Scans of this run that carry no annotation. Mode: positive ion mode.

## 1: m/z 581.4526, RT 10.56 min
[323.187=33.3; 324.190=7.8; 325.202=29.8; 326.206=6.9; 327.216=3.7; 579.437=38.5; 581.452=100.0]

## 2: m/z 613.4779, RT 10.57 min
[353.199=2.9; 354.203=3.6; 355.213=13.9; 356.218=4.3; 357.230=21.1; 358.234=6.9; 359.222=3.2; 610.454=19.9; 611.463=72.7; 613.478=100.0]

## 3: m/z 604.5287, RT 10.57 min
[109.072=5.0; 119.056=5.5; 135.091=10.4; 145.077=6.3; 147.090=9.2; 157.075=6.8; 173.109=5.6; 179.123=5.5; 189.143=8.0; 257.209=5.3; 301.202=17.2; 303.217=11.8; 345.230=22.7; 346.239=5.4; 347.188=11.9; 351.182=25.1; 353.197=10.6; 541.453=6.6; 601.478=100.0; 601.556=21.1; 602.481=58.2; 602.555=14.9]

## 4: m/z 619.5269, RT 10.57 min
[331.945=6.4; 337.165=34.8; 338.172=8.9; 363.278=48.2; 364.282=12.9; 365.199=6.8; 367.217=6.1; 393.964=10.4; 413.969=7.4; 415.964=6.5; 455.984=8.0; 475.987=6.9; 477.987=19.9; 540.003=53.5; 541.006=7.0; 557.454=9.4; 558.018=19.3; 560.497=4.9; 563.436=8.4; 616.492=17.8; 617.480=34.6; 619.526=100.0]

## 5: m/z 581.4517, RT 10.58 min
[323.187=11.6; 325.202=46.7; 326.206=10.6; 327.215=5.2; 579.437=100.0; 581.448=70.0]

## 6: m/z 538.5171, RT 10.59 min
[252.252=11.7; 264.253=100.0; 265.256=21.9; 282.265=18.0; 283.267=4.5; 536.608=9.3]

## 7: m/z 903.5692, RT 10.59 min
[503.241=11.5; 521.250=7.4; 537.249=19.1; 538.254=31.5; 539.257=10.9; 565.243=28.6; 566.244=12.7; 581.274=12.2; 582.281=4.4; 606.247=5.6; 607.258=14.6; 608.254=5.8; 624.256=9.0; 625.267=96.9; 626.268=35.9; 627.268=8.8; 799.561=4.1; 885.557=28.2; 886.562=18.5; 887.562=6.8; 903.569=100.0]

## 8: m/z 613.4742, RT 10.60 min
[133.074=5.4; 135.090=4.6; 199.127=4.1; 327.219=12.9; 340.309=6.9; 341.200=4.9; 353.203=18.7; 354.204=23.6; 355.214=50.0; 356.213=7.8; 357.229=21.0; 358.238=7.6; 359.223=5.9; 360.244=5.8; 557.452=7.6; 610.451=24.7; 611.456=100.0; 613.472=92.9]

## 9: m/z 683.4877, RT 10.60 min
[323.223=3.2; 339.219=8.1; 360.278=5.9; 367.214=3.6; 383.248=19.0; 384.251=3.8; 399.243=73.1; 400.248=17.1; 424.281=16.6; 425.287=4.2; 427.239=5.4; 430.206=4.8; 445.253=4.3; 616.529=13.0; 617.530=7.4; 623.467=5.0; 680.528=48.0; 681.531=27.6; 683.488=100.0]

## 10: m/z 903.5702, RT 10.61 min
[503.243=11.7; 521.254=8.9; 537.249=19.5; 538.255=33.8; 539.259=12.3; 565.244=27.7; 566.247=12.1; 581.276=12.4; 582.282=4.9; 606.248=6.0; 607.256=18.7; 608.260=7.7; 624.258=9.2; 625.266=96.1; 626.269=38.0; 627.272=8.6; 885.558=28.0; 886.560=17.2; 887.564=4.4; 903.569=100.0]

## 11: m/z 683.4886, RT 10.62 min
[323.224=3.9; 339.219=8.9; 360.278=6.3; 383.248=21.2; 384.252=6.0; 399.243=79.2; 400.247=23.3; 401.250=3.4; 424.278=13.1; 425.283=4.2; 427.239=5.0; 445.252=4.3; 616.530=13.3; 617.529=5.5; 623.461=3.8; 680.528=39.0; 681.534=22.9; 683.488=100.0]

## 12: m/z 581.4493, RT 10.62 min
[323.187=17.9; 325.203=100.0; 326.206=23.6; 327.217=5.4; 579.437=44.0]

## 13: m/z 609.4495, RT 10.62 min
[353.199=100.0; 354.202=24.9; 355.211=7.9; 607.434=14.1; 609.450=43.5]

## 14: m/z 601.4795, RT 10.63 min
[147.091=1.2; 179.119=1.4; 191.008=1.4; 301.198=1.1; 303.219=1.6; 342.234=1.1; 343.215=4.1; 345.229=23.3; 346.234=4.7; 347.186=2.6; 347.244=1.9; 539.436=1.0; 541.452=1.4; 598.450=2.9; 598.482=2.3; 599.464=14.1; 599.556=1.2; 601.480=100.0]

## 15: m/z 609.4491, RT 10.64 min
[353.199=100.0; 354.202=25.0; 355.211=6.9; 607.433=9.4; 609.447=26.8]

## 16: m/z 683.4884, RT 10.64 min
[339.218=7.3; 360.278=11.8; 361.282=4.2; 362.295=5.3; 367.215=4.6; 383.246=14.6; 399.243=67.2; 400.248=19.2; 424.280=37.1; 425.283=12.6; 426.282=4.4; 427.237=6.6; 431.251=4.9; 431.317=4.2; 616.527=30.3; 617.533=13.9; 623.474=4.3; 680.528=100.0; 681.530=57.5; 683.488=64.4]

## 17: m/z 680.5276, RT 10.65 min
[84.994=2.6; 339.220=3.7; 353.200=2.8; 360.277=16.9; 361.281=2.6; 362.291=3.6; 383.246=8.5; 399.244=31.1; 400.246=4.6; 422.302=4.0; 423.302=4.0; 424.279=33.7; 425.284=9.3; 426.284=4.0; 545.486=3.1; 613.533=4.0; 616.529=28.1; 617.530=13.9; 618.533=2.6; 677.539=18.7; 678.534=10.0; 680.527=100.0]

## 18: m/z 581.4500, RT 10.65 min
[323.187=100.0; 324.191=24.1; 325.202=37.7; 326.207=8.8; 327.217=16.1; 579.438=48.8; 581.452=86.4]

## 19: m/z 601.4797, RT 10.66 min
[343.214=2.1; 345.230=27.2; 346.233=5.5; 347.242=1.3; 598.452=2.8; 599.464=6.3; 601.479=100.0]

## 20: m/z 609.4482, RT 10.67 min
[353.198=100.0; 354.202=23.7; 607.432=7.6; 609.448=10.5]

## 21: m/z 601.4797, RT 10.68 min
[159.094=1.5; 267.197=1.3; 301.206=2.0; 343.213=1.9; 345.229=32.4; 346.233=5.9; 347.237=1.4; 598.450=4.7; 599.464=8.1; 601.479=100.0]

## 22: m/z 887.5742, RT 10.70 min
[531.235=10.1; 532.238=4.1; 549.245=9.1; 559.232=8.8; 591.259=100.0; 592.262=40.6; 593.265=8.1; 608.264=14.6; 609.270=51.3; 610.273=20.2; 869.563=10.5; 870.565=6.7; 887.571=27.3]

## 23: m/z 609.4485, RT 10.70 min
[253.178=4.3; 325.202=7.5; 353.199=100.0; 354.202=26.7; 355.214=10.7; 607.431=14.0; 609.447=20.8]

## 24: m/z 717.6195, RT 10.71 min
[108.017=23.5; 334.300=4.9; 352.311=100.0; 353.315=24.9; 398.301=7.7; 416.312=92.4; 417.316=24.8; 418.314=7.7]

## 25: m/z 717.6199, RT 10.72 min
[108.017=24.6; 334.299=4.2; 352.311=100.0; 353.314=25.3; 398.302=8.6; 416.312=89.3; 417.315=23.9; 418.312=6.2]

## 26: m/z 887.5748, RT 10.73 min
[531.238=12.7; 532.240=4.4; 549.247=7.0; 559.232=6.9; 591.260=100.0; 592.263=39.7; 593.267=10.0; 608.262=12.7; 609.269=50.0; 610.272=16.4; 869.565=13.1; 870.568=7.0; 887.574=27.3]

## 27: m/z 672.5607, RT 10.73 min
[108.017=22.1; 334.299=6.1; 352.311=100.0; 353.314=24.7; 398.300=4.6; 416.312=39.6; 417.315=9.3]

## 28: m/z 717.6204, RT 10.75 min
[90.003=4.0; 108.017=22.4; 334.301=4.4; 352.311=100.0; 353.314=23.8; 354.316=4.2; 398.302=7.2; 416.312=93.4; 417.315=25.9; 418.313=5.0]

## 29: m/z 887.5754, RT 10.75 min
[531.237=10.4; 532.241=4.2; 549.248=6.0; 559.231=7.9; 591.260=100.0; 592.263=40.9; 593.266=8.6; 608.263=15.1; 609.271=48.7; 610.274=17.3; 611.278=4.2; 869.564=10.8; 870.566=7.0; 887.574=27.0]

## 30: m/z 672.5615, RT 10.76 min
[108.017=19.8; 334.297=7.4; 352.311=100.0; 353.314=23.4; 416.312=41.3; 417.316=9.8; 422.300=6.9; 581.449=5.0; 612.529=4.5; 669.511=11.5; 669.544=10.8; 670.548=9.2]

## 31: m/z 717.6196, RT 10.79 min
[90.004=5.8; 104.076=9.1; 108.016=20.0; 121.071=5.2; 147.091=4.1; 184.050=5.8; 349.189=10.8; 352.311=100.0; 353.311=14.3; 369.342=13.5; 398.303=7.9; 416.312=76.3; 417.315=26.7; 428.366=16.3; 714.555=10.5; 715.549=15.2]

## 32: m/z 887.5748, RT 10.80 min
[531.237=11.3; 532.240=4.6; 549.247=8.4; 559.234=9.7; 591.260=100.0; 592.263=42.8; 593.265=7.9; 608.262=14.6; 609.271=47.1; 610.274=18.6; 611.276=4.2; 869.565=10.6; 870.567=6.5; 885.560=5.4; 887.573=24.0]

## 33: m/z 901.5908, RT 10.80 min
[531.238=10.6; 559.235=7.1; 563.265=11.3; 591.260=100.0; 592.263=40.3; 593.267=8.4; 622.279=9.7; 623.287=29.4; 624.291=12.5; 869.563=17.3; 870.567=11.7; 901.591=31.7]

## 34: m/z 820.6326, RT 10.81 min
[184.052=0.7; 497.322=0.5; 753.568=0.6; 759.535=1.1; 760.538=0.8; 817.605=1.0; 818.608=1.9; 820.633=100.0]

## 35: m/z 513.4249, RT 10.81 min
[138.032=1.6; 163.088=1.7; 179.082=1.7; 195.042=1.6; 256.251=2.3; 257.249=1.9; 261.161=1.5; 311.282=2.0; 356.379=2.8; 357.380=1.6; 511.204=1.8; 511.272=2.3; 511.406=2.4; 513.426=100.0]

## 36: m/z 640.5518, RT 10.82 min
[84.994=22.3; 109.070=3.1; 144.076=5.3; 175.128=2.5; 177.140=4.5; 193.137=3.4; 195.154=6.7; 285.264=4.8; 295.176=15.4; 296.181=2.4; 297.194=24.2; 298.196=6.2; 323.208=2.3; 325.226=3.0; 383.246=2.9; 385.229=2.3; 637.496=3.3; 638.536=54.2; 640.552=100.0]

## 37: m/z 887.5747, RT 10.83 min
[531.237=11.8; 532.240=4.2; 549.247=8.4; 559.232=8.5; 591.259=100.0; 592.263=41.7; 593.265=7.7; 608.262=13.7; 609.270=46.4; 610.274=19.3; 869.563=10.9; 870.568=7.6; 887.573=23.9]

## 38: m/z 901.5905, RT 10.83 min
[531.235=9.8; 532.239=5.5; 559.233=8.0; 563.264=14.6; 564.268=4.2; 591.260=100.0; 592.264=38.9; 593.266=9.0; 622.279=11.1; 623.284=29.8; 624.289=12.0; 625.284=4.2; 869.564=14.7; 870.567=9.9; 901.590=26.9]

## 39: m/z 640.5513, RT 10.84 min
[84.995=17.7; 97.068=3.0; 109.071=2.8; 121.074=2.4; 144.075=4.7; 151.124=3.2; 177.143=4.5; 193.138=6.4; 195.152=3.3; 267.253=2.6; 285.267=4.6; 295.175=10.0; 297.192=19.4; 298.192=3.6; 323.209=2.1; 325.227=2.2; 355.216=4.0; 356.270=2.4; 385.226=2.4; 637.499=3.7; 638.537=44.7; 640.552=100.0]

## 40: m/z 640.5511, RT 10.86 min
[84.995=18.2; 95.052=3.5; 144.076=4.5; 153.140=2.0; 165.141=2.6; 177.140=5.9; 193.137=4.8; 195.154=6.3; 267.254=2.4; 285.262=3.2; 295.177=11.4; 296.180=3.3; 297.192=21.7; 298.195=4.8; 325.214=2.4; 355.214=8.0; 385.226=4.3; 387.244=2.0; 579.478=2.2; 637.500=5.4; 638.535=42.4; 640.551=100.0]

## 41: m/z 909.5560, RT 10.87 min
[537.223=25.7; 538.225=6.6; 555.235=17.4; 556.237=9.9; 581.215=14.2; 582.222=5.4; 587.262=14.8; 588.267=6.7; 613.241=17.7; 614.249=8.9; 629.231=4.4; 631.253=100.0; 632.257=46.0; 633.260=5.8; 909.556=82.9]

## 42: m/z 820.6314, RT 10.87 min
[128.115=1.8; 141.140=1.0; 161.108=1.8; 184.052=3.2; 210.170=1.0; 224.182=1.4; 343.209=1.2; 383.352=1.8; 517.385=1.9; 614.560=1.0; 624.566=1.0; 635.543=3.0; 755.559=1.5; 757.581=1.1; 759.539=8.0; 760.543=5.5; 816.602=1.9; 816.693=1.3; 817.645=5.9; 818.610=10.9; 818.700=4.4; 820.632=100.0]

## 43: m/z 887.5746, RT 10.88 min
[531.237=11.8; 532.240=4.3; 549.247=8.3; 559.232=10.2; 591.259=100.0; 592.262=41.5; 593.265=8.8; 608.262=13.8; 609.270=47.5; 610.273=18.0; 869.563=9.9; 870.567=6.7; 887.574=23.1]

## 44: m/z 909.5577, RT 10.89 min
[511.241=4.2; 537.225=22.0; 538.225=8.0; 555.235=22.1; 556.237=8.0; 581.215=10.5; 582.221=5.8; 587.263=10.6; 588.267=4.9; 613.246=15.7; 614.245=5.9; 629.231=5.1; 631.252=100.0; 632.257=40.9; 633.258=7.6; 909.557=83.3]

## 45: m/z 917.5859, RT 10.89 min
[551.264=100.0; 552.268=58.2; 553.274=15.6; 554.277=4.6; 579.269=7.7; 607.254=7.9; 638.273=6.3; 639.282=40.4; 640.285=14.7; 641.260=13.9; 642.263=11.0; 830.563=7.1; 831.581=5.3; 914.685=5.2; 915.680=5.2; 917.586=57.9]

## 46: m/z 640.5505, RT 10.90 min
[84.994=20.7; 95.052=4.2; 121.072=2.4; 144.076=4.5; 151.123=2.5; 175.124=3.6; 177.142=3.0; 193.139=4.1; 195.155=5.6; 196.156=2.7; 285.261=3.3; 295.178=12.0; 297.193=17.4; 298.197=4.7; 322.298=13.8; 355.218=7.2; 356.269=4.4; 385.229=2.7; 386.301=3.3; 637.481=7.2; 638.534=41.1; 640.551=100.0]

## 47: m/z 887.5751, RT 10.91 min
[531.238=12.0; 532.241=4.3; 549.248=8.3; 559.232=8.9; 591.260=100.0; 592.263=41.4; 593.266=8.8; 608.263=13.1; 609.271=48.3; 610.273=18.8; 869.564=10.9; 870.567=6.5; 887.575=24.0]

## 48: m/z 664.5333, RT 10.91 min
[136.046=2.5; 206.133=1.7; 344.282=15.4; 345.284=3.6; 346.295=2.2; 408.284=38.7; 409.287=8.4; 410.286=2.9; 600.533=31.2; 601.535=14.6; 602.540=2.3; 664.532=100.0]

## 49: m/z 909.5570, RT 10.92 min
[537.223=22.5; 538.227=11.5; 555.236=21.1; 556.242=10.3; 581.214=15.1; 582.217=4.6; 587.263=18.5; 588.273=5.9; 613.242=17.9; 614.243=6.8; 631.255=100.0; 632.255=40.1; 633.258=9.5; 909.558=85.9]

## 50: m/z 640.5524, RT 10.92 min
[84.994=16.2; 95.053=3.4; 108.018=5.1; 177.141=7.5; 195.153=4.5; 267.255=4.1; 285.268=3.2; 295.178=10.1; 296.180=4.2; 297.192=22.2; 298.197=3.7; 322.299=22.0; 323.305=6.8; 325.227=2.8; 381.283=2.9; 385.227=4.1; 385.258=3.5; 386.303=6.7; 637.502=6.8; 637.534=7.6; 638.535=53.8; 640.551=100.0]

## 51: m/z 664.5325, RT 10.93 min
[123.037=1.6; 136.047=2.7; 206.131=1.9; 344.282=15.8; 345.285=3.4; 346.299=2.0; 408.284=37.3; 409.285=8.5; 410.286=2.1; 600.533=32.6; 601.537=13.4; 602.542=2.2; 664.533=100.0]

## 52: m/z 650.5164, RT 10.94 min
[113.031=3.2; 246.205=1.6; 330.266=10.5; 331.269=4.7; 332.281=4.8; 348.277=1.7; 394.267=30.1; 395.270=8.6; 586.517=39.0; 587.520=13.1; 588.522=2.9; 648.500=2.7; 650.517=100.0]

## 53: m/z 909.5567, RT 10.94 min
[537.224=20.6; 538.227=8.0; 555.237=20.0; 556.236=6.4; 581.216=13.7; 582.219=4.6; 587.261=15.7; 588.264=4.8; 613.241=17.8; 614.249=9.4; 631.253=100.0; 632.257=44.6; 633.257=7.7; 909.558=85.0]

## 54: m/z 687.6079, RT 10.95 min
[108.018=14.0; 322.299=100.0; 323.301=25.5; 327.218=4.3; 336.318=5.1; 368.293=8.3; 386.300=54.1; 387.302=15.5; 388.301=4.3; 434.320=5.1; 685.438=78.5; 685.546=8.1]

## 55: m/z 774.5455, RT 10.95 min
[104.076=11.2; 120.938=33.0; 132.074=10.7; 145.974=13.5; 147.089=9.1; 163.986=60.2; 176.969=8.4; 184.051=14.7; 307.286=28.9; 387.241=8.1; 463.216=43.9; 464.224=12.1; 611.546=10.7; 633.521=47.8; 634.527=23.7; 651.526=7.9; 731.504=100.0; 732.506=50.0; 771.553=7.3; 771.618=24.4; 772.581=88.2; 774.549=83.4]

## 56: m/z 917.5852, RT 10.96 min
[503.240=6.5; 521.252=6.1; 552.270=14.3; 553.270=4.8; 565.245=13.1; 566.248=4.5; 579.260=40.4; 580.263=18.8; 581.269=4.9; 606.246=8.6; 607.256=27.6; 608.259=10.5; 639.281=71.4; 640.286=26.9; 641.286=6.0; 799.555=8.5; 800.560=6.1; 858.574=4.4; 885.557=40.1; 886.561=27.1; 887.564=8.7; 917.586=100.0]

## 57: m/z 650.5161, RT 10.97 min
[113.030=5.7; 137.055=1.7; 246.203=2.6; 330.266=12.1; 331.269=2.2; 332.278=3.5; 333.284=2.6; 348.277=2.2; 371.210=4.0; 394.267=30.0; 395.269=6.9; 396.273=2.7; 586.516=42.8; 587.518=18.6; 588.522=3.1; 647.511=2.7; 648.495=2.0; 650.516=100.0]

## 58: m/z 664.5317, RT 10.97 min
[206.134=2.2; 279.104=15.7; 344.283=10.6; 346.302=2.2; 358.302=4.3; 406.265=2.3; 408.283=28.0; 409.286=9.4; 422.299=9.8; 439.196=3.6; 495.263=10.2; 496.266=2.1; 551.328=5.5; 552.330=3.3; 600.531=29.4; 601.537=12.7; 602.532=4.2; 603.461=2.4; 607.389=4.4; 661.482=12.3; 662.492=8.0; 664.531=100.0]

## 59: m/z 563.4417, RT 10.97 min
[95.017=10.0; 95.054=2.2; 109.035=2.8; 121.073=1.7; 133.073=3.2; 145.077=2.3; 147.087=2.5; 157.073=2.3; 159.092=2.1; 173.109=4.1; 229.176=2.6; 277.161=1.9; 305.194=1.7; 307.191=30.2; 308.193=4.9; 309.208=3.7; 560.472=4.6; 560.521=4.5; 561.371=2.0; 561.440=6.1; 561.530=1.9; 563.443=100.0]

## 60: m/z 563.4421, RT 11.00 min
[95.017=8.6; 105.038=2.3; 107.055=2.1; 133.075=2.6; 147.090=2.7; 149.108=1.8; 159.093=2.9; 185.111=1.9; 197.112=1.8; 199.127=1.6; 225.147=1.6; 267.198=1.5; 285.207=1.7; 307.190=31.4; 308.195=8.4; 309.205=3.3; 560.520=3.3; 561.324=1.9; 561.371=2.0; 561.395=2.5; 561.529=1.5; 563.441=100.0]

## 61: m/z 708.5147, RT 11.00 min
[439.197=14.0; 440.200=5.0; 495.263=86.6; 496.266=28.4; 497.267=4.2; 551.326=100.0; 552.329=40.3; 553.331=6.6; 607.392=97.9; 608.396=39.5; 609.399=9.8; 663.455=77.2; 664.459=35.3; 665.462=8.5]

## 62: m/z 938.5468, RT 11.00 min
[555.184=9.5; 556.188=4.6; 557.190=4.1; 574.245=4.7; 601.229=100.0; 602.234=52.4; 603.231=28.6; 604.229=6.9; 628.217=6.0; 629.225=17.1; 630.230=10.2; 660.246=12.5; 661.246=11.5; 662.250=5.3; 879.532=8.9; 880.535=5.6; 938.545=6.1]

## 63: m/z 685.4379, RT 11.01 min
[682.605=0.7; 685.438=100.0]

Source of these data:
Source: Sarcophyton glaucum
MS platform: maXis
Study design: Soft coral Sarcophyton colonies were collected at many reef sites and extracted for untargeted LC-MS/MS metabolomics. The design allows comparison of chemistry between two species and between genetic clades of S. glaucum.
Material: soft coral tissue, dried
Latitude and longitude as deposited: 7.27 N, 134.53 E
Extract: dichloromethane-methanol (1:1)
Method: C18 reverse phase, ESI positive, maXis
Genotype: clade F
Study: Sarcophyton coral samples from Palau
Repository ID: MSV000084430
